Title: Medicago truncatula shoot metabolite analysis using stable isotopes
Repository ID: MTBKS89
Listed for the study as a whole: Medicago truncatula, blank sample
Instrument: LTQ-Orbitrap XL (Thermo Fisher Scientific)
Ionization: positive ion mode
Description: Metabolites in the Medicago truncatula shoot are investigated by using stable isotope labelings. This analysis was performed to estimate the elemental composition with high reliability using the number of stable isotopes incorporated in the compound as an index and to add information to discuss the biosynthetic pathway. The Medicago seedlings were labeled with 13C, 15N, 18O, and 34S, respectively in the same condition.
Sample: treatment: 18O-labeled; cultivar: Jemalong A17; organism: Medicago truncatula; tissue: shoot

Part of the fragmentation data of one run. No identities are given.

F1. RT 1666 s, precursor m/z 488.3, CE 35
222.8 39; 363.0 48; 380.4 73; 381.1 193; 397.0 47; 415.1 33; 443.3 95; 452.8 119; 469.9 75; 470.9 999

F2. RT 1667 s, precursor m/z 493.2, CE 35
287.2 30; 289.1 999; 290.2 20; 291.3 15; 361.2 34; 362.2 14; 391.3 64; 405.2 236; 419.2 36; 435.2 203

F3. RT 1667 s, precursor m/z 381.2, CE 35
113.1 49; 133.1 213; 213.1 58; 231.1 155; 249.0 224; 335.3 49; 345.2 192; 361.2 69; 362.5 225; 363.1 999

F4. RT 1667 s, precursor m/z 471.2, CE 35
364.1 318; 381.4 272; 392.2 264; 397.8 525; 427.3 433; 428.2 596; 440.1 251; 452.3 259; 453.7 951; 454.4 999

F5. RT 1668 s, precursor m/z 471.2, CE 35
223.0 330; 363.1 360; 379.1 349; 380.3 120; 381.0 491; 396.3 224; 397.1 999; 414.8 363; 452.3 226; 453.0 991

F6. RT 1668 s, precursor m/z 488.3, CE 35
223.0 35; 363.1 61; 380.4 50; 381.0 219; 396.9 69; 443.4 44; 452.9 139; 469.5 28; 470.3 112; 470.9 999

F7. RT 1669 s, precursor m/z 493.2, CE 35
287.2 87; 289.1 999; 290.0 15; 291.2 13; 361.2 52; 362.1 52; 391.3 81; 405.2 253; 419.3 45; 435.2 219

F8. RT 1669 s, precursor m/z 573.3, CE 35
269.3 100; 287.2 246; 305.2 465; 307.3 96; 325.2 297; 529.4 82; 535.2 128; 537.3 198; 553.3 160; 555.0 999

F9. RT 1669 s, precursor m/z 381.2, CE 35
133.0 96; 212.9 60; 231.1 140; 249.1 241; 321.3 80; 335.3 91; 345.1 204; 361.4 88; 362.4 234; 363.2 999

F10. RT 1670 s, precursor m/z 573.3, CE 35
269.3 225; 287.3 428; 305.2 999; 307.3 153; 325.2 314; 535.2 149; 537.2 365; 553.2 181; 554.4 270; 555.2 974

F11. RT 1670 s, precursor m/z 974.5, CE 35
457.2 999; 503.0 277; 567.1 115; 603.0 235; 613.1 92; 632.6 99; 648.7 107; 649.3 314; 660.3 89; 678.9 134

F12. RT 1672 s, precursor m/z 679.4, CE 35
377.3 81; 423.2 124; 439.4 216; 457.2 847; 485.2 278; 503.1 999; 615.3 259; 633.2 184; 643.2 97; 661.1 370

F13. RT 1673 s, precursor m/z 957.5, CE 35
423.2 974; 457.2 212; 559.8 336; 655.4 248; 679.0 929; 733.7 538; 780.1 999; 872.3 317; 939.4 416; 940.8 496

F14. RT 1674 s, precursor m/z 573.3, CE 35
269.4 112; 287.4 205; 305.2 511; 307.3 116; 325.1 212; 535.2 98; 537.2 233; 553.1 124; 554.3 133; 555.2 999

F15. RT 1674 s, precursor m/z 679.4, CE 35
423.3 131; 439.4 267; 457.2 817; 485.2 265; 503.1 999; 615.4 255; 633.3 168; 643.0 111; 660.4 82; 661.1 373

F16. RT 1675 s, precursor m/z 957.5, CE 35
444.2 999; 505.4 593; 750.7 917; 775.6 457; 826.4 403; 841.5 520; 871.1 443; 913.6 739; 925.6 451; 927.8 321

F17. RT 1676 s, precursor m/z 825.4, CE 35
333.2 788; 577.7 409; 593.4 618; 623.0 504; 645.3 747; 648.8 424; 663.6 451; 693.1 460; 736.5 598; 779.3 999

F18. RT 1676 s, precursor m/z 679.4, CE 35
377.3 55; 423.4 110; 439.4 274; 457.2 819; 485.1 285; 503.1 999; 615.2 288; 633.2 178; 643.0 94; 661.0 430

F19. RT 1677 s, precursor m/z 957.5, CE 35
320.3 463; 444.3 999; 535.9 361; 629.4 701; 657.0 511; 723.4 479; 795.8 753; 801.8 690; 827.6 539; 896.7 502

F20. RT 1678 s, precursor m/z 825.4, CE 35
361.5 483; 398.7 339; 457.4 506; 547.4 504; 580.5 275; 663.8 745; 781.5 999; 787.1 356; 805.1 500; 807.5 281

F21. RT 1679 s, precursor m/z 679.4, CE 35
423.3 124; 439.3 239; 441.3 66; 457.2 782; 485.2 320; 503.1 999; 615.3 254; 633.1 186; 643.1 101; 661.1 421

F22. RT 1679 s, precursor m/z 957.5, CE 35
301.1 257; 425.5 602; 443.4 287; 444.2 362; 534.3 227; 785.0 241; 811.3 239; 841.4 376; 913.7 999; 925.1 298

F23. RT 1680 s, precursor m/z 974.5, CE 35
439.2 153; 457.1 999; 503.1 170; 567.0 121; 615.3 135; 631.4 201; 649.0 539; 678.9 111; 695.6 949; 696.6 310

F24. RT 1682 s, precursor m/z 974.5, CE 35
439.2 161; 457.2 780; 503.0 219; 566.8 107; 603.0 159; 615.2 114; 649.2 397; 695.4 999; 696.4 535; 824.9 115

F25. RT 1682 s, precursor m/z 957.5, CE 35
567.3 410; 667.7 270; 678.6 330; 679.6 376; 781.2 321; 807.7 418; 823.6 420; 913.3 999; 939.5 425; 940.6 350

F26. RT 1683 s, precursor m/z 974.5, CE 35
439.2 97; 457.3 351; 603.1 128; 615.2 65; 631.5 71; 633.2 86; 648.9 126; 695.5 999; 696.4 439; 825.1 73

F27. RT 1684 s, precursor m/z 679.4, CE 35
439.3 225; 457.1 642; 503.2 634; 556.3 302; 615.2 380; 634.8 229; 635.4 999; 647.3 665; 660.5 347; 661.3 952

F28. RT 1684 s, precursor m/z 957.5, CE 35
411.2 265; 679.5 999; 767.6 271; 813.6 371; 831.0 260; 835.6 510; 871.6 300; 905.3 272; 913.1 506; 939.5 515

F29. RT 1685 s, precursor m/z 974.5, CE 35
457.2 836; 503.2 194; 603.3 142; 631.2 185; 649.0 329; 679.1 132; 695.5 999; 696.6 411; 929.5 171; 956.8 129

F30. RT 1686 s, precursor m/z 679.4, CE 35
297.2 159; 439.4 165; 457.3 316; 484.9 183; 503.1 423; 556.2 271; 557.1 363; 635.3 677; 647.3 450; 661.0 999

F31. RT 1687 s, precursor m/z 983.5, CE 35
415.3 394; 507.1 999; 705.1 456; 802.6 354; 805.6 948; 806.4 583; 807.6 800; 820.4 732; 837.3 880; 939.3 385

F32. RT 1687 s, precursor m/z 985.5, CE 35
459.4 331; 479.2 459; 637.2 374; 638.2 170; 657.1 471; 658.2 165; 836.5 199; 837.2 999; 838.2 518; 839.3 195

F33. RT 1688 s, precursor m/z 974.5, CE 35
457.3 999; 484.9 134; 503.2 147; 603.1 348; 633.0 161; 649.2 439; 679.4 199; 696.6 512; 886.9 199; 930.4 153

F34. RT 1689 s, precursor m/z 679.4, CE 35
430.7 214; 457.3 371; 485.1 161; 503.1 641; 556.2 397; 557.3 429; 615.1 207; 635.3 682; 647.3 854; 661.2 999

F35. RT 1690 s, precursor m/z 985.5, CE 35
457.2 390; 503.1 195; 507.3 205; 762.9 314; 773.1 555; 791.1 999; 808.9 531; 837.1 477; 948.9 417; 966.9 500

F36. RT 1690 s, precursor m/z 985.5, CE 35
507.1 300; 509.2 477; 635.1 237; 679.5 776; 680.6 604; 805.8 251; 923.4 999; 924.5 695; 925.5 386; 968.5 430

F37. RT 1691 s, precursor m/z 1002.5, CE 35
489.3 447; 547.4 289; 548.3 160; 691.7 215; 825.4 999; 826.5 766; 840.4 243; 942.0 364; 958.7 299; 984.6 631

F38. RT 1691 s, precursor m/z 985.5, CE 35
331.3 66; 415.3 71; 445.3 88; 507.2 183; 680.7 87; 681.6 999; 841.5 107; 924.8 147; 925.6 580; 927.5 85

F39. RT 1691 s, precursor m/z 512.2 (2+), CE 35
345.1 141; 393.3 168; 402.3 364; 410.3 142; 415.2 230; 424.2 999; 489.2 134; 490.2 462; 494.2 108; 498.2 458

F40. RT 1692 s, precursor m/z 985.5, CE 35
457.3 334; 503.1 285; 507.2 483; 763.0 245; 773.3 374; 790.9 999; 809.0 495; 837.6 266; 949.1 421; 966.9 466

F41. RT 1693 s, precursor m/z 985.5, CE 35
331.3 155; 415.1 153; 507.3 266; 508.4 181; 679.5 999; 680.6 558; 839.6 184; 923.5 823; 924.5 372; 925.4 241

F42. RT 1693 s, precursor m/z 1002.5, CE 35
548.4 223; 695.5 999; 696.5 243; 825.5 360; 939.3 437; 940.5 251; 941.5 266; 942.6 503; 970.0 303; 984.4 225

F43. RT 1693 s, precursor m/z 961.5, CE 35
441.3 221; 459.4 188; 599.5 201; 635.0 216; 800.8 445; 815.3 999; 873.8 323; 917.5 380; 929.1 139; 943.5 394

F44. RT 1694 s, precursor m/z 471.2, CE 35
222.9 539; 363.1 244; 380.6 236; 381.2 588; 397.2 326; 414.9 224; 427.5 230; 435.5 276; 452.4 246; 453.1 999

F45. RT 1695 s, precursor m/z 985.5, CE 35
445.3 410; 507.2 999; 679.1 330; 773.4 347; 791.2 900; 809.1 350; 837.3 833; 838.4 353; 965.4 351; 967.1 442

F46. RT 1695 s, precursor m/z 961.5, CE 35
579.2 485; 617.3 402; 635.2 447; 780.5 352; 815.4 859; 873.4 377; 905.3 297; 917.5 999; 924.8 338; 943.5 624

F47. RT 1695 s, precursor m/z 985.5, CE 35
507.2 440; 508.4 539; 679.5 999; 680.5 336; 839.2 329; 841.5 158; 923.4 763; 924.5 530; 942.4 211; 968.3 218

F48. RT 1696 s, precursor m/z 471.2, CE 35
222.9 450; 231.2 203; 363.0 181; 381.0 553; 397.1 520; 415.0 208; 427.4 343; 435.2 205; 452.5 231; 453.3 999

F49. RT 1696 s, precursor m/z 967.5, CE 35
525.0 396; 679.3 618; 689.3 352; 791.3 374; 805.8 791; 820.7 371; 821.5 599; 923.5 999; 935.2 593; 949.3 672

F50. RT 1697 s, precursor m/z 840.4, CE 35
303.1 206; 305.1 257; 321.1 231; 339.0 694; 357.1 552; 443.1 446; 460.4 206; 461.1 999; 479.0 453; 496.8 230

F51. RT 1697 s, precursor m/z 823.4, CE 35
535.4 118; 599.1 132; 618.6 164; 732.7 129; 776.9 127; 777.5 123; 779.4 999; 801.5 161; 803.6 184; 805.1 388

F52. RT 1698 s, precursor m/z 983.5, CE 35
331.1 234; 415.1 137; 445.4 142; 489.2 279; 507.2 999; 675.4 200; 677.5 136; 837.5 365; 939.7 154; 965.5 133

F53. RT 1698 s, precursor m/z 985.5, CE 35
507.3 999; 508.3 873; 647.4 625; 679.6 671; 733.7 437; 766.7 444; 923.5 757; 941.4 921; 953.2 465; 966.8 493

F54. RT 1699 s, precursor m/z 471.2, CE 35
222.9 313; 380.8 183; 397.1 235; 413.2 144; 415.0 145; 427.3 461; 435.4 679; 451.3 192; 452.6 174; 453.2 999

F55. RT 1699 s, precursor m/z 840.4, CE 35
303.1 214; 321.1 293; 339.0 470; 357.1 350; 425.0 169; 443.0 552; 461.0 999; 478.4 170; 479.1 504; 496.8 248

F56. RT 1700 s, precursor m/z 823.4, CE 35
555.4 50; 569.1 82; 693.4 61; 741.3 45; 779.4 999; 787.1 89; 790.3 46; 791.3 48; 803.5 154; 805.4 97

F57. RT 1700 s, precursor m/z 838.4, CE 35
249.1 319; 303.1 457; 305.1 358; 336.9 430; 357.2 377; 443.4 306; 461.0 999; 479.0 483; 590.5 311; 794.2 467

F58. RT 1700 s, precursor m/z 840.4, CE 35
339.3 513; 357.3 741; 443.1 703; 460.5 550; 461.4 999; 462.2 584; 479.1 896; 755.2 445; 797.4 925; 823.2 844

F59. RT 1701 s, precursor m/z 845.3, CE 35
304.0 219; 319.3 344; 347.2 285; 375.1 273; 403.3 241; 433.2 343; 491.2 559; 523.6 999; 525.3 994; 583.2 384

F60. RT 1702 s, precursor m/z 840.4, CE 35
321.2 241; 339.0 510; 357.0 432; 443.2 338; 461.1 999; 462.2 199; 478.9 718; 496.8 267; 821.0 301; 822.1 181
